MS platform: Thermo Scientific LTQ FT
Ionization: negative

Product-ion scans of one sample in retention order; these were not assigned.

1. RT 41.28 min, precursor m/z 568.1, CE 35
mz: [347.8,304.1,207.0,500.7,521.5,219.0,415.8,499.4,508.8,522.4,348.9,544.5,431.8,524.4,454.6,324.4,548.9,430.4,432.8,464.8,208.0,449.4]
intensity: [100,20,18,9,7,4,4,4,3,3,2,2,2,2,2,2,1,1,1,1,1,1]

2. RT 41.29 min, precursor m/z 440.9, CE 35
mz: [219.0,220.9,372.7,219.9,286.8,161.0,394.7,288.8,162.9,396.8,397.9,303.9,422.8,304.9,221.9,371.0,421.3,373.9,381.9,356.7,395.7,161.8,302.9,371.8,198.9,312.2]
intensity: [100,85,18,17,16,12,10,9,9,6,3,3,3,3,3,3,3,2,2,2,2,1,1,1,1,1]

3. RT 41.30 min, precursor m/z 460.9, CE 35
mz: [402.8,404.0,218.9,414.6,160.9,413.7,415.9,416.7,306.0,393.4,207.0,304.0,319.0,441.8,443.1,354.0]
intensity: [100,19,9,7,5,5,4,4,3,3,3,2,2,2,1,1]

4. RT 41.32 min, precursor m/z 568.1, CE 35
mz: [347.8,304.1,207.0,521.9,500.8,218.9,498.6,508.9,432.7,523.7,534.1,348.6,550.8,322.8,520.2,522.7,509.8,521.0,484.1,505.9,455.2,324.9,328.8,386.8,477.2,484.9,416.3]
intensity: [100,18,16,7,6,4,4,4,4,4,3,3,3,2,2,2,2,2,2,2,1,1,1,1,1,1,1]

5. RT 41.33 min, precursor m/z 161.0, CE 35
mz: [160.9,124.9,130.9,101.1,143.0,113.0,127.1,129.1,129.8,85.1,88.8,87.0,132.9,115.0,73.1,103.0]
intensity: [100,33,8,6,5,4,3,3,3,3,3,2,2,2,2,2]

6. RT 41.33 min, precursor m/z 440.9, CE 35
mz: [218.8,220.9,219.9,372.7,286.9,160.9,396.8,394.8,371.8,288.9,395.9,163.0,422.0,373.9,393.5,398.0,221.9,304.9,288.2,303.8,351.0,290.0,356.8,370.9,349.9,280.9,385.1,381.2,380.2,161.8,422.9,404.9,419.3,307.1,420.9]
intensity: [100,87,20,18,14,14,12,7,7,7,5,4,3,3,3,3,2,2,2,2,2,2,2,1,1,1,1,1,1,1,1,1,1,1,1]

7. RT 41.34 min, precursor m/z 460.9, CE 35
mz: [402.8,403.9,415.0,416.0,218.7,393.0,413.8,161.0,306.1,304.2,207.1,354.1,219.8,370.1,417.0,441.4,442.6]
intensity: [100,16,10,9,9,8,6,4,4,4,3,2,2,2,2,1,1]

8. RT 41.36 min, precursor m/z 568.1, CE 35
mz: [347.7,207.0,303.9,500.7,218.9,348.7,521.0,522.2,498.7,534.0,322.9,520.2,535.3,523.9,550.0,461.0,508.9,436.8,551.1,416.1,509.8,208.0,416.8,324.7]
intensity: [100,21,15,8,6,5,5,4,4,3,3,3,2,2,2,2,2,1,1,1,1,1,1,1]

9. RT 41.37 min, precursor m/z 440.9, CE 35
mz: [218.8,220.9,372.9,219.9,287.0,161.0,394.9,163.0,221.9,288.9,396.9,396.1,373.7,371.6,393.8,305.0,288.3,331.2,421.1,423.2,304.0,355.2,383.0,241.1,265.1,398.1,384.6]
intensity: [100,93,24,18,17,11,11,10,7,6,6,5,5,5,5,2,2,2,2,2,2,2,2,1,1,1,1]

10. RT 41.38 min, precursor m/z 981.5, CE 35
mz: [935.4,933.3,947.1,759.3,960.8,905.5,936.6,938.6,934.2,707.7,891.5,827.1]
intensity: [100,7,3,2,2,2,2,2,2,2,1,1]

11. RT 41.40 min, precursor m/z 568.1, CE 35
mz: [347.8,207.0,304.1,521.8,432.8,500.9,522.9,524.3,510.2,500.0,430.8,218.8,534.1,498.6,324.8,548.9,535.1,349.0,545.6,499.3,406.3,520.7,416.1,462.9,491.6,407.1,525.1,508.4,510.9,322.7,438.3,550.9,343.8]
intensity: [100,18,14,7,5,5,4,3,3,3,3,2,2,2,2,2,2,2,2,2,2,1,1,1,1,1,1,1,1,1,1,1,1]

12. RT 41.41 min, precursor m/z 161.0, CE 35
mz: [160.9,124.9,112.8,114.9,132.9,143.1,88.9,86.0,70.4,142.2,126.0,113.9,115.9,128.9]
intensity: [100,44,15,6,6,5,5,3,2,2,2,2,2,1]

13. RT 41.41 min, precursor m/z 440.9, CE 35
mz: [219.0,221.0,372.8,287.0,161.0,162.8,220.1,396.8,394.9,288.9,373.9,221.9,371.8,395.8,356.9,370.8,311.0,287.7,393.9,421.6,423.0,403.1,397.8,355.3,424.3,315.0,305.9]
intensity: [100,78,18,12,10,10,9,7,6,6,6,4,3,3,2,2,2,2,2,2,1,1,1,1,1,1,1]

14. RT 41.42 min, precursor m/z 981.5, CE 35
mz: [935.3,933.6,903.3,904.2,936.3,887.3,890.5,897.4,915.9,962.8,905.5,801.3,758.7,851.2,937.7,876.1,772.8,709.8,738.1,759.4,940.9,495.4,695.3,799.4,630.0,942.1,948.5,631.8,761.2,309.3,557.1,773.6,830.2]
intensity: [100,9,5,4,4,4,3,3,3,2,2,2,2,2,2,2,2,1,1,1,1,1,1,1,1,1,1,1,1,1,1,1,1]

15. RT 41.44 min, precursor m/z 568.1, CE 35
mz: [347.9,207.0,304.0,500.4,534.0,521.8,325.0,520.8,523.0,218.9,535.2,498.7,508.7,431.1,499.5,511.2,348.9,501.3,523.9,474.8,551.1,322.5,545.6,519.8,208.1,530.6]
intensity: [100,21,17,6,6,5,4,4,4,4,3,3,2,2,2,2,2,2,2,2,1,1,1,1,1,1]

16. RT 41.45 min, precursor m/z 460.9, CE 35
mz: [402.7,403.9,218.8,413.9,414.9,392.8,415.8,372.1,160.9,304.1,207.0,393.8,416.6,305.9,318.9,326.0,324.9,391.5,354.0,417.3]
intensity: [100,11,8,7,6,4,3,3,2,2,2,2,2,2,2,1,1,1,1,1]

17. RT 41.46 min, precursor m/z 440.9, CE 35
mz: [218.9,220.8,372.7,219.9,286.8,394.8,161.0,162.9,396.7,289.0,221.8,393.0,395.8,371.6,288.1,403.9,373.8,421.2,379.8,304.9,162.0,370.9,280.9,356.8,422.3,405.3,422.9,406.2]
intensity: [100,87,24,17,16,15,10,7,6,6,4,3,3,2,2,2,2,2,2,2,1,1,1,1,1,1,1,1]

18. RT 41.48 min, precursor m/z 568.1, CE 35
mz: [347.9,304.0,207.0,500.8,534.2,521.7,510.0,322.9,522.8,498.2,219.0,524.2,432.7,520.6,430.6,431.7,476.5,484.7,508.3,511.0,389.2,349.0,539.8,550.2,498.9,406.0]
intensity: [100,17,15,9,7,5,3,3,3,2,2,2,2,2,2,1,1,1,1,1,1,1,1,1,1,1]

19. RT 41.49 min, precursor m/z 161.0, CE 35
mz: [160.9,124.9,112.9,131.0,142.9,132.1,126.0,98.4,117.0,85.0,100.9,133.1,89.0,92.8,115.9,124.3,115.1,129.2,142.0,127.0,140.9]
intensity: [100,78,24,15,9,6,5,5,4,4,4,4,4,4,3,3,3,2,2,2,2]

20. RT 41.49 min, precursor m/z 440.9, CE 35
mz: [218.9,220.9,372.9,220.0,286.8,163.0,160.9,289.0,396.8,356.7,394.9,395.8,371.7,221.9,397.9,373.8,394.0,162.0,304.7,422.9,311.1,366.1,371.0,421.9,383.2,403.2,411.1]
intensity: [100,87,23,18,11,11,10,9,8,5,5,5,4,4,3,3,2,2,2,2,1,1,1,1,1,1,1]

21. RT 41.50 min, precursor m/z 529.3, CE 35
mz: [460.8,427.1,469.8,470.8,461.9,472.8,482.8,428.2,481.9,483.9,347.9,179.0,247.2,459.9,367.2,484.8,203.3,304.1,349.0,458.9,509.8,365.0,511.8,467.3,294.0,376.8,438.9,471.6,248.0,528.9,437.8,351.0,409.2,338.9,510.8,329.2]
intensity: [100,56,27,23,20,15,12,10,10,10,9,9,8,6,5,4,4,3,3,3,3,2,2,2,2,2,2,2,2,2,2,2,2,1,1,1]

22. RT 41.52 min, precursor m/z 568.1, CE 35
mz: [347.8,304.1,207.1,500.6,521.8,218.8,534.2,522.9,498.7,520.7,551.7,407.1,324.8,508.6,548.3,322.9,519.8,536.1,501.3,509.4,510.8,530.8,327.0,477.3,550.3,348.7,524.6]
intensity: [100,20,18,10,8,7,5,5,4,4,4,3,2,2,2,2,2,2,2,2,2,1,1,1,1,1,1]

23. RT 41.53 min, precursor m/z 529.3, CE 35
mz: [460.7,427.2,470.0,482.8,472.9,461.8,470.9,428.1,481.9,483.9,348.1,247.1,179.0,410.2,472.0,426.6,349.0,286.7,463.0,409.3,484.9,367.1,393.1,203.2,231.3,293.8,510.6,376.7,437.9,265.2,407.6,340.2,309.0,416.8,308.1,449.4]
intensity: [100,74,60,21,21,18,18,17,15,14,14,12,8,7,7,6,6,5,5,5,5,4,3,3,3,3,3,2,2,2,2,2,2,2,2,2]

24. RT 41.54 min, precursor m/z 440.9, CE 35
mz: [218.8,220.9,372.8,286.8,160.9,219.8,163.0,396.7,372.0,394.8,288.9,373.6,422.0,221.9,393.5,303.9,422.8,289.8,384.9,395.6,366.1,304.9,379.6,357.1,288.2,161.9,378.8]
intensity: [100,96,24,18,15,14,9,8,8,8,7,4,4,3,3,2,2,2,2,2,2,1,1,1,1,1,1]

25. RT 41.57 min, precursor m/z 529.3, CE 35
mz: [460.8,427.2,470.0,470.9,461.9,247.2,482.8,460.2,428.2,481.6,484.9,347.8,472.9,409.2,178.9,471.8,203.3,483.8,410.2,294.2,248.3,487.0,383.3,367.2,309.3,393.1,514.6,348.7,485.9,463.2,425.2,496.7,245.0,328.1,327.0,412.9]
intensity: [100,51,40,20,18,15,15,13,12,11,11,10,10,9,9,9,6,6,3,2,2,2,2,2,2,2,2,2,2,2,1,1,1,1,1,1]

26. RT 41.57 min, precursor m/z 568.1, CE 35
mz: [347.8,207.0,304.0,500.9,520.6,508.8,498.5,218.8,348.8,521.5,500.2,533.9,522.7,510.9,322.9,484.5,305.1,416.9,463.0,479.2,432.9,525.0,532.3,482.7,431.6,324.9,366.9]
intensity: [100,27,18,9,5,5,4,4,4,4,3,3,3,3,2,2,2,2,2,2,2,2,1,1,1,1,1]

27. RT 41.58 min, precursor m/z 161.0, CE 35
mz: [161.0,125.0,113.0,126.8,130.9,125.9,101.1,141.7,131.7,129.0,142.9,82.9,99.1,114.8,70.8,88.1,93.1]
intensity: [100,56,15,10,8,7,7,6,5,5,5,4,4,3,3,2,2]

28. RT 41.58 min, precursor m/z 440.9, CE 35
mz: [220.9,218.9,372.6,286.7,219.9,163.0,394.8,161.0,396.7,289.0,371.3,373.7,395.7,357.0,305.0,422.1,398.0,221.9,381.2,245.2,423.1,329.3,265.2,379.7,393.1,289.9,297.8,338.0]
intensity: [100,98,24,16,15,14,11,11,7,5,3,3,3,3,3,3,2,2,2,2,2,1,1,1,1,1,1,1]

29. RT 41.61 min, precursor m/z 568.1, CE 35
mz: [347.9,304.1,207.0,501.0,521.9,522.9,524.7,520.6,544.3,510.8,219.0,322.8,499.8,508.8,325.1,349.0,498.8,535.0,416.0,404.9,535.9,485.0,548.8,467.2,430.4]
intensity: [100,24,21,8,6,5,4,4,4,3,3,3,3,3,3,2,2,2,2,2,2,2,2,1,1]

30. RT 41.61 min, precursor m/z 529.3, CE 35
mz: [460.8,427.1,470.0,409.2,470.9,461.9,460.2,347.9,484.0,473.0,428.2,179.0,247.2,482.7,481.6,367.2,410.3,471.8,203.1,483.3,467.7,286.9,485.4,425.1,265.3,511.5,445.0,493.8,309.0,324.9,510.0,391.5,510.7,302.9,440.0,501.3]
intensity: [100,81,44,27,27,24,21,14,12,12,11,11,10,9,8,8,7,5,4,4,3,3,3,3,3,3,3,2,2,2,2,2,2,2,2,2]
